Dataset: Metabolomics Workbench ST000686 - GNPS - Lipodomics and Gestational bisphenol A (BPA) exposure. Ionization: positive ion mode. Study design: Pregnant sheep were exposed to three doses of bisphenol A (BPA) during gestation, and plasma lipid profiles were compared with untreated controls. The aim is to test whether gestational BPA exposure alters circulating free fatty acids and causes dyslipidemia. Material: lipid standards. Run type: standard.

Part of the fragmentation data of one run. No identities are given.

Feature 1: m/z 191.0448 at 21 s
172.962   1000
134.980   561
124.943   346
149.020   330
121.085   298
173.055   254
156.098   241
149.059   236
142.951   231
134.093   224
144.085   186
176.125   171
174.123   170
119.082   169
148.110   141
173.075   102
161.054   98
117.068   84
108.903   81
96.994   76
145.072   47
135.090   45
131.046   44
109.061   40
78.985   34

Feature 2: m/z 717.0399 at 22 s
481.259   1000
581.230   797
481.064   392
244.954   371
422.968   331
717.032   311
498.995   279
527.217   277
345.018   232
334.983   229
467.182   193
717.044   191
674.297   186
184.071   182
268.995   161
481.117   157
471.161   155
429.143   148
262.981   145
383.152   140
673.043   139
620.880   134
569.243   128
422.989   110
399.057   107
398.953   107
362.973   102
704.953   95

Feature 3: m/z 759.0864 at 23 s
541.041   1000
611.258   857
377.033   818
594.990   670
759.083   609
299.010   563
623.047   529
677.086   482
431.066   465
623.254   462
440.984   452
595.071   437
698.928   411
267.058   400
268.999   367
348.983   318
699.045   253
638.950   234
373.023   231
513.067   230
699.076   221
349.064   212
295.030   210
463.019   206
512.987   203
749.931   196
213.026   196
432.999   174
529.004   172
410.973   170
677.035   163
453.015   153
676.992   132

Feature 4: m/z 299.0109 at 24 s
135.002   1000
299.008   254
167.053   75
239.086   71
217.005   66
217.081   58
258.959   33
186.999   30

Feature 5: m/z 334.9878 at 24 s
170.978   1000
252.981   643
275.170   438
253.024   328
334.985   273
104.990   214
171.020   139
268.997   123
186.993   121
253.053   96
232.167   62
154.967   52
317.143   41
214.986   34

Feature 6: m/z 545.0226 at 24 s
299.008   1000
545.019   620
135.002   471
463.016   384
217.005   119
268.999   115
381.088   100
217.081   90
381.011   76
463.092   66
186.995   63
402.934   46
351.001   46
463.160   41
299.087   39
433.004   36

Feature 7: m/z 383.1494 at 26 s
301.141   1000
383.151   339
323.119   37
311.117   36

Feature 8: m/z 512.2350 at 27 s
512.233   1000
383.150   80
323.122   49
239.087   42
100.114   34
251.093   32
440.213   14

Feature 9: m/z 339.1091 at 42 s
339.110   1000
256.964   207
274.973   57
98.976   28
218.921   16
180.977   15
114.961   12
149.058   11
155.080   11
214.952   10
219.019   9
279.055   8
158.997   8
279.215   8
154.934   8
257.966   7
256.998   7
176.949   7
172.942   7
196.944   7
275.009   6

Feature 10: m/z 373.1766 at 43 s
59.062   1000
373.177   354
136.928   109
253.014   62
192.998   55
211.005   46
88.111   42
356.116   39
196.953   39
355.336   36
154.945   33

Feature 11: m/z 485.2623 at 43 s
485.266   1000
71.061   215
425.121   66
424.883   55
382.996   42
425.225   33
440.210   22
424.973   22
185.013   22
102.066   21
364.900   20
120.095   12
425.067   11
425.158   11
404.915   11
97.063   10
380.986   10
305.079   9
69.049   9

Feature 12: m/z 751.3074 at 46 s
437.195   1000
337.106   280
751.309   187

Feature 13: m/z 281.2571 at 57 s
281.259   1000
151.028   661
150.025   535
149.023   304
180.976   54
135.082   46
124.074   35
113.070   33
207.090   30
179.045   28
69.045   28
161.038   27
122.031   26
237.234   24
133.064   24
133.103   24
221.099   23
206.088   23
93.034   20
161.082   20

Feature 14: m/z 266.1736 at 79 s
266.172   1000
149.022   236
150.026   207
165.002   32
182.967   27
192.959   24
164.952   13
231.159   11
206.088   11
115.073   9
249.187   8
224.980   7
224.139   7
98.978   7

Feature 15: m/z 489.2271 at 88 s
489.226   1000
105.069   458
119.049   116
383.156   98
249.111   69
369.171   62
293.100   51
265.100   40
209.134   28
428.872   24
229.086   23
111.045   18
369.195   17

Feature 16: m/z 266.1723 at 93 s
266.172   1000
150.025   294
149.022   241
165.003   35
182.962   27
249.169   27
192.962   23
122.031   21
224.102   17
181.016   14
164.956   13
121.025   11
107.967   10
248.204   10
165.102   10
88.111   9
206.088   9
137.058   9

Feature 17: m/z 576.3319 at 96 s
576.332   1000
88.113   317
456.858   35
514.824   33
455.927   31
430.874   30
74.098   30
525.897   26
456.944   21
462.989   19
516.874   18
472.866   18
559.374   15
518.334   15
516.834   15
515.362   15
422.788   13
412.305   13
59.063   13
398.927   13
542.916   11
516.236   11
503.246   11
462.795   10
456.775   10
432.945   10
430.225   10
413.293   10

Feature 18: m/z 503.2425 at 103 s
503.242   1000
119.084   318
105.070   224
383.184   78
133.064   68
119.049   60
369.168   53
420.972   52
249.111   37
442.907   36
338.970   30
383.149   27
420.993   22
397.169   21
262.979   17
81.029   15
301.137   15
157.101   11
279.118   11
185.095   11
247.101   10

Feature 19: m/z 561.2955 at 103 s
561.296   1000
59.062   237
441.093   73
501.119   33
185.080   14
500.895   11
476.838   11
457.016   11

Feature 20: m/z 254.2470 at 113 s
254.247   1000
100.075   69
219.120   51
149.032   42
58.068   26
86.061   21
57.070   17
105.036   12

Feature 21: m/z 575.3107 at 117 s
575.311   1000
59.062   135
517.365   15
533.339   14
335.128   10
412.314   10
149.022   9
474.265   8
297.239   8
279.160   6
206.092   6
451.220   6

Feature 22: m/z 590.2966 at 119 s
590.296   1000
532.338   886
473.264   509
104.106   54
327.288   48
146.981   35

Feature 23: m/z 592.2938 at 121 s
592.295   1000
532.337   927
473.264   457
104.107   158
540.318   142
534.337   126
476.294   75
475.272   63
540.820   53
533.274   41
494.309   35
327.287   29

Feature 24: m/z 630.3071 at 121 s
630.307   1000
527.207   572
262.080   110
203.007   62
570.288   58
532.339   56
548.308   55
514.257   53
304.023   46
244.950   22
511.213   21
525.548   21
206.056   18

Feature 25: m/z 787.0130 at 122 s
532.336   1000
473.263   212
787.009   148
533.341   145

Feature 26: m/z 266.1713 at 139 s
266.172   1000
150.026   347
149.023   334
122.032   46
192.077   34
205.086   30
165.005   28
121.027   27
206.089   20
182.962   19
207.186   18
115.075   15
164.952   14
256.293   13
102.128   13
115.081   12
87.054   12
182.127   11
231.119   10

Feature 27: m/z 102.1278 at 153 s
102.129   1000
60.047   630
60.083   345
58.067   49
74.098   31

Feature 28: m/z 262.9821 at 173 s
262.981   1000
104.992   497
143.054   272
101.008   194
203.112   141
161.064   102
143.018   99
82.998   90
162.006   87
180.982   69
101.950   68
204.940   50
132.138   40
244.933   34
128.955   33
98.977   32
219.112   32
204.972   31
121.030   29
203.076   27
142.975   26
119.018   20
101.971   16
220.966   16
203.034   15
198.988   15

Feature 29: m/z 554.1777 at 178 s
371.101   1000
355.070   701
223.063   289
281.051   224
266.999   197
554.177   165
207.031   96
537.151   75
297.082   56
519.138   46
285.010   46
299.062   45
225.042   34
341.017   31

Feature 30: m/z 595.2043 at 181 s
595.202   1000
59.062   426
516.814   60
491.087   59
472.838   57
535.116   50
474.828   43
259.064   43
317.197   35
586.880   32
315.219   23
576.961   16
535.171   15
452.916   14

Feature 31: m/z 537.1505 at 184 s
371.101   1000
355.071   796
281.051   340
223.063   321
266.999   189
416.038   164
476.931   160
519.141   140
285.008   139
282.052   127
479.250   124
341.021   109
476.882   103
207.032   102
520.137   97
416.920   92
299.060   82
445.129   80
372.942   77
504.103   74
434.964   74
297.086   65
147.065   63
458.873   61
432.817   59
416.836   58
225.038   53
520.186   43
265.018   42
434.855   39
421.246   39
336.888   35
330.928   34

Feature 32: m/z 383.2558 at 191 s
383.261   1000
301.140   565
309.209   255
323.225   138
327.219   103
341.236   48
323.180   25
322.992   25
301.223   25
157.098   21
338.998   18
325.289   17

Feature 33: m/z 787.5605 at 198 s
787.562   1000
443.268   998
727.542   370
309.210   204
635.493   120
695.515   115
383.247   102
653.504   84
327.221   68
401.258   57

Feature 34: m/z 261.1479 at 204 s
98.975   1000
141.001   509
140.000   381
99.978   348
160.037   231
159.032   200
201.068   190
159.998   139
177.005   97
201.095   69
178.052   65
132.089   56
158.997   46

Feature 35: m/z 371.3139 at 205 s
371.318   1000
129.053   486
355.067   301
147.066   172
259.189   163
111.045   160
241.182   126
101.059   112
59.066   109
310.891   107
71.088   103
326.002   73
55.056   30
83.046   28

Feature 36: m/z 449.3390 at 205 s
59.062   1000
449.334   791
149.023   66
367.284   31

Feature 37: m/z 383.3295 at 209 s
383.329   1000
301.141   635
322.989   231
323.227   125
253.192   51
302.145   37
288.930   36
59.061   33
104.995   22

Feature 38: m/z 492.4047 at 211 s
102.127   1000
475.297   458
363.171   394
492.402   353
307.111   288
419.235   187
251.048   134
433.273   94
163.016   74
380.174   52
323.108   48
86.098   47
390.242   31
125.001   31

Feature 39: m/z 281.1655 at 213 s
151.027   1000
150.026   815
149.022   570
281.166   147
207.090   125
206.089   62
123.034   39
121.027   37
122.032   36

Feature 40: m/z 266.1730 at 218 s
266.172   1000
150.026   460
149.022   437
101.062   44
206.089   41
121.028   33
122.030   28
192.954   27
224.145   22
224.100   20
196.964   17
249.173   17
164.953   17
224.139   14
